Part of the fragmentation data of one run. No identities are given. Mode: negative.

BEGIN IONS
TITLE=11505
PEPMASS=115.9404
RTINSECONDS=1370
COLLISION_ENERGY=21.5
99.9243 100
END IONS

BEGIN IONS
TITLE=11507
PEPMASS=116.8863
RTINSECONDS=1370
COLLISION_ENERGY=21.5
99.9243 100
100.9245 12
116.8857 7
END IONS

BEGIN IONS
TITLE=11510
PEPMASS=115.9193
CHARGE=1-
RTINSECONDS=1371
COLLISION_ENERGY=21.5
97.9299 1
99.9243 10
115.9193 100
END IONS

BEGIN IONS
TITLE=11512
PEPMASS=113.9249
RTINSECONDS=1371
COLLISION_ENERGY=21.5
68.9942 41
69.9976 39
97.9297 10
109.1367 1
113.9249 100
END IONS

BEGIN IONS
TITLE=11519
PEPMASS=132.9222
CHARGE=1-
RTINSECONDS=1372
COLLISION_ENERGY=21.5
100.9321 8
115.9193 100
116.9195 3
132.9221 19
END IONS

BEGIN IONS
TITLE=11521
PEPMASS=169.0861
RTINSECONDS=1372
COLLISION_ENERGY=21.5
63.9446 6
71.0487 13
84.0078 5
125.0958 100
169.0859 41
END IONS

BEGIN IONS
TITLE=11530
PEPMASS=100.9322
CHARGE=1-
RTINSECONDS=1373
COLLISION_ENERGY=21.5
99.9243 29
100.8986 1
100.9246 29
100.9321 100
100.9623 1
END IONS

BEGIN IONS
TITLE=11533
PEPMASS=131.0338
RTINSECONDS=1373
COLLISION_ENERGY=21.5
53.0670 5
85.0646 5
87.0437 16
98.9377 9
99.9243 50
113.9248 100
131.0336 12
END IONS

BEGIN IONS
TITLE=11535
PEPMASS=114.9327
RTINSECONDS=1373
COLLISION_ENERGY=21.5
68.9942 14
97.9299 10
99.9243 55
114.9327 100
END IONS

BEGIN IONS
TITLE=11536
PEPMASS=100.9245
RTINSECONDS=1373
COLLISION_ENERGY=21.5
99.9243 32
100.8940 1
100.9009 1
100.9246 36
100.9321 100
100.9587 1
100.9665 1
END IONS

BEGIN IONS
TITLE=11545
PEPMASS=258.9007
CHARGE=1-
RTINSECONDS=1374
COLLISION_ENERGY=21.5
99.9242 5
200.8582 100
END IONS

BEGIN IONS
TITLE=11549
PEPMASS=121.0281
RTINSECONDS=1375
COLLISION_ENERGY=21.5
74.8761 3
98.0862 3
121.0281 100
END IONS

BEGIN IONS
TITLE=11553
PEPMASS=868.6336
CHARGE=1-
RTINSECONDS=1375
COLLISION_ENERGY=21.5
74.9161 4
100.9321 15
115.9194 43
158.9744 100
279.2326 8
342.2310 3
538.9664 4
653.2816 4
END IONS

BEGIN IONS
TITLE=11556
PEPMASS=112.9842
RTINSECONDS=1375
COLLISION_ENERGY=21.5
68.9942 100
112.9842 10
END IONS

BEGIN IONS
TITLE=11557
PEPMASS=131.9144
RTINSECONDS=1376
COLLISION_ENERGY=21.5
99.9243 10
100.9322 6
115.9193 100
END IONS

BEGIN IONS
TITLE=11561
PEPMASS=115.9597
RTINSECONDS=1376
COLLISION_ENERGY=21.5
70.9824 10
99.9243 100
115.9573 5
END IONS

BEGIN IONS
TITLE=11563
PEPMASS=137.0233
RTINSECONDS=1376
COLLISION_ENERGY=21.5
52.9975 21
78.0785 20
93.0332 100
93.0442 57
126.8420 20
137.0230 98
END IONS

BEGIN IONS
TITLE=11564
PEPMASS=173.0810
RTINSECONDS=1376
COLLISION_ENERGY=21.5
100.9444 7
111.0803 61
116.9267 12
127.0846 8
173.0810 100
END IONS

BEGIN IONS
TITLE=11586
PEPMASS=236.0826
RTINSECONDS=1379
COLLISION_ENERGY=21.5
65.9847 13
91.9297 25
101.9396 14
103.9189 26
148.0576 19
174.0094 25
176.0241 78
178.0404 100
203.9398 26
204.9403 14
236.0804 41
END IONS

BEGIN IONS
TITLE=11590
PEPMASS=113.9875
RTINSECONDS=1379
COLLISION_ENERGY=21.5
68.9942 100
69.9976 91
97.9299 25
113.9876 17
END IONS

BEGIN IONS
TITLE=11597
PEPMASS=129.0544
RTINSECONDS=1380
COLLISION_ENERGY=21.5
70.6012 100
78.2188 16
85.0281 22
99.9240 38
112.1817 14
115.1840 15
END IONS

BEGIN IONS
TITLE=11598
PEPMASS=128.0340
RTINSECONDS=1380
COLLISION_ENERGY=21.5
67.3212 20
71.1242 70
71.1290 49
71.1322 51
78.2918 22
128.0343 100
END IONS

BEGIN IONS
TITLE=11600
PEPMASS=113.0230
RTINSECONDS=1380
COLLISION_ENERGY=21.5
68.9942 100
END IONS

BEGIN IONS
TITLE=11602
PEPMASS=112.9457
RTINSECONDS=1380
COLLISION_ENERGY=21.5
68.9942 100
END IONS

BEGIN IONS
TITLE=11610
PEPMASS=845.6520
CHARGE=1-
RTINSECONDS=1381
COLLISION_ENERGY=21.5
138.0491 74
286.2244 97
368.1099 87
647.7521 100
END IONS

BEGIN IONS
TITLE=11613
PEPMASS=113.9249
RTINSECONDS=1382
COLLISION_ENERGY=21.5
52.0194 3
59.0486 3
68.9942 100
69.9976 93
97.9299 14
113.9249 89
END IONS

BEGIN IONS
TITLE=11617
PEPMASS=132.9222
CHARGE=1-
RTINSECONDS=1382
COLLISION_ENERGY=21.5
100.9321 5
115.9194 100
116.9195 4
132.9223 21
END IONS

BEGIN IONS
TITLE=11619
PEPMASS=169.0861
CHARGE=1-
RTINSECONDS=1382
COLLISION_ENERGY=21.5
92.0924 7
125.0959 100
169.0858 30
END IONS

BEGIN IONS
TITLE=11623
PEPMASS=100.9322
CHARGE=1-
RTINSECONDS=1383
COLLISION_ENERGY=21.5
63.9079 2
100.9321 100
END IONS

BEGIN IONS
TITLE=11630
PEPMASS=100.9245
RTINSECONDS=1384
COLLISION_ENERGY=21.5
71.9051 6
100.9245 100
END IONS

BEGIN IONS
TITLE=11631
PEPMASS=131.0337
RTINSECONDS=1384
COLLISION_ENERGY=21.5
85.0644 42
87.0437 86
99.9244 50
113.9250 100
119.0171 18
131.0341 31
END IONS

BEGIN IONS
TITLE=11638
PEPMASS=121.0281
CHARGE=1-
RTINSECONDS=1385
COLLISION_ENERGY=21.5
62.4265 4
65.5453 4
70.7113 30
81.6403 5
95.0810 5
103.5743 4
107.1745 4
121.0282 100
END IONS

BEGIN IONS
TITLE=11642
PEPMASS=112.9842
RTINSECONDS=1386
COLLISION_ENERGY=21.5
68.9942 100
112.9842 10
END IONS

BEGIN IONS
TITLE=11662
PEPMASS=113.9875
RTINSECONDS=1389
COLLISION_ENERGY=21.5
68.9942 100
69.9976 83
97.9297 6
113.9875 17
END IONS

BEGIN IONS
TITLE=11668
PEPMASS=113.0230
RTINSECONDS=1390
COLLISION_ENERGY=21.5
68.9942 100
END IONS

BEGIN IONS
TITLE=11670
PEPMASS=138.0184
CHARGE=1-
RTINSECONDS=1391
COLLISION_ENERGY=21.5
66.2677 5
70.4546 33
77.1292 5
87.0515 5
138.0184 100
END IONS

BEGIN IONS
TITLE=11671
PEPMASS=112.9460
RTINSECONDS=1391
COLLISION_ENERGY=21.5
68.9942 100
END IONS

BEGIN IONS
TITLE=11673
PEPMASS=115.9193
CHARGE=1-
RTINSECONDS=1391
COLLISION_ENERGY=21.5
99.9243 12
115.9193 100
END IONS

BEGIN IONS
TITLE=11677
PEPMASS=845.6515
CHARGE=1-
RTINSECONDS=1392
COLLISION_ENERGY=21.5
90.0695 59
107.9428 64
271.9442 71
327.2788 68
602.3013 81
753.2603 100
END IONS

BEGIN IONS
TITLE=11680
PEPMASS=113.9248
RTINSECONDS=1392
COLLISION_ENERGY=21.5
68.9942 100
69.9976 94
91.9227 3
97.9299 5
113.9249 54
END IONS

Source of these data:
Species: Solanum lycopersicum
Instrument: Thermo Q Exactive Plus Orbitrap
Preparation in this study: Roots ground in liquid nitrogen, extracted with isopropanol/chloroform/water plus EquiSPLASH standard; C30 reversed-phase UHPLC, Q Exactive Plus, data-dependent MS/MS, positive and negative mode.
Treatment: hypoxia (48 h waterlogging)
Extract: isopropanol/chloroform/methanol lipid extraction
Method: C30 reversed phase, negative mode
Material: roots
Strain: Moneymaker
Data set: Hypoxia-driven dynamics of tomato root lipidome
